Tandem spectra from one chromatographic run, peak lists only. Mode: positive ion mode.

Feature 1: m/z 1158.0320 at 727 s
158.968 59
430.946 61
476.997 56
494.565 999
495.569 324
496.573 199
498.904 91
588.498 64
685.439 102
1158.033 70

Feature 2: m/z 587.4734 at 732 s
157.104 615
310.132 535
335.260 535
399.257 605
498.361 525
531.397 535
570.854 525
572.576 504
584.891 999
585.485 646

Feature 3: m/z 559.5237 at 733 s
136.110 96
215.145 102
226.949 92
284.912 98
323.236 94
490.338 98
502.881 91
556.226 109
556.486 107
559.516 999

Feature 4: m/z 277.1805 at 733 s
149.130 82
153.956 84
231.134 88
237.051 93
245.129 93
255.068 84
256.058 105
274.111 107
275.156 196
277.177 999

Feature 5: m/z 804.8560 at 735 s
146.116 999
226.951 278
430.913 209
498.904 140
566.891 133
634.881 119
737.483 136
779.522 124
801.555 133
802.533 191

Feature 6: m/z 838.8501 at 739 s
158.965 340
226.950 999
227.951 196
294.940 170
362.930 195
430.918 142
498.894 201
566.892 423
702.862 211
775.531 196

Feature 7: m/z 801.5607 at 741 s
226.952 101
362.928 82
430.909 140
497.304 140
498.311 78
498.901 119
545.308 152
546.320 62
664.453 55
801.549 999

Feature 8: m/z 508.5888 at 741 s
226.947 742
256.300 785
284.297 628
306.898 685
329.243 813
370.087 828
371.896 799
439.161 628
441.297 999
505.419 671

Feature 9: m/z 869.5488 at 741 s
158.963 139
226.952 487
430.916 142
497.285 169
497.319 144
566.896 177
801.548 999
802.553 433
803.558 161
823.525 176

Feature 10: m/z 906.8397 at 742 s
158.962 203
226.951 999
362.925 173
430.912 338
498.895 115
566.877 151
568.887 107
634.876 448
702.869 266
838.827 169

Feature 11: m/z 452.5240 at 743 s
158.963 58
188.983 89
214.255 117
226.947 66
242.280 70
253.048 84
254.284 68
412.978 60
414.267 62
452.519 999

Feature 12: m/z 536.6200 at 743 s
119.085 242
254.300 251
262.248 999
281.268 228
282.306 362
308.330 269
330.881 251
494.512 265
518.491 581
534.488 274

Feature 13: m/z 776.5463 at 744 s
158.964 264
226.951 286
430.908 218
497.309 569
498.304 218
519.291 218
637.407 264
705.414 208
772.852 243
776.536 999

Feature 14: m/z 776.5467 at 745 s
226.951 943
259.169 489
494.565 454
497.308 829
498.308 553
519.287 999
525.608 624
726.439 425
773.368 461
774.878 978

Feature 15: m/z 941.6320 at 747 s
158.967 388
226.952 999
294.936 522
347.092 293
362.923 374
430.902 367
523.608 303
659.357 434
685.366 332
939.623 303

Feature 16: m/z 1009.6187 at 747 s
226.949 553
466.538 145
498.907 279
664.462 164
702.869 347
770.853 224
939.600 210
941.612 999
942.621 694
944.624 180

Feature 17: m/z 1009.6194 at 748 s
216.929 100
226.951 292
335.123 71
362.926 126
430.918 80
659.354 109
941.615 999
942.619 510
943.620 244
1006.641 81

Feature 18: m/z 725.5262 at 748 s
226.949 90
239.235 106
280.171 69
469.276 83
470.281 86
497.306 176
685.432 999
686.436 673
687.441 143
688.447 76

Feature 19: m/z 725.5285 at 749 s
226.952 80
252.874 74
285.239 83
313.274 81
469.275 389
470.277 128
497.306 281
685.436 999
686.439 495
687.451 151

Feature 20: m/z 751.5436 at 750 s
259.917 86
340.306 99
469.278 272
470.277 130
523.331 153
709.376 183
711.379 121
712.381 188
737.619 95
751.537 999

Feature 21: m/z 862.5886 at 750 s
226.949 222
430.905 152
469.281 113
725.515 999
726.521 575
727.540 129
774.836 100
837.815 104
858.688 106
860.707 100

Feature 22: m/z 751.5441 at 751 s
226.952 116
285.244 78
469.281 189
470.290 156
524.330 72
709.386 240
710.404 92
711.384 128
730.837 69
751.541 999

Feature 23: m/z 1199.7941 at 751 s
268.963 104
379.928 105
498.905 118
566.434 118
751.544 114
775.599 116
815.507 102
942.633 169
1155.434 114
1199.794 999

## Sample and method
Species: Cyanobacteria
Acquired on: maXis
Preparation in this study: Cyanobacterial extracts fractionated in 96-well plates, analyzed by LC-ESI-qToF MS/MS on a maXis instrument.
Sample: method: LC-ESI-qToF MS/MS, maXis
Title: Cyanobacteria
Repository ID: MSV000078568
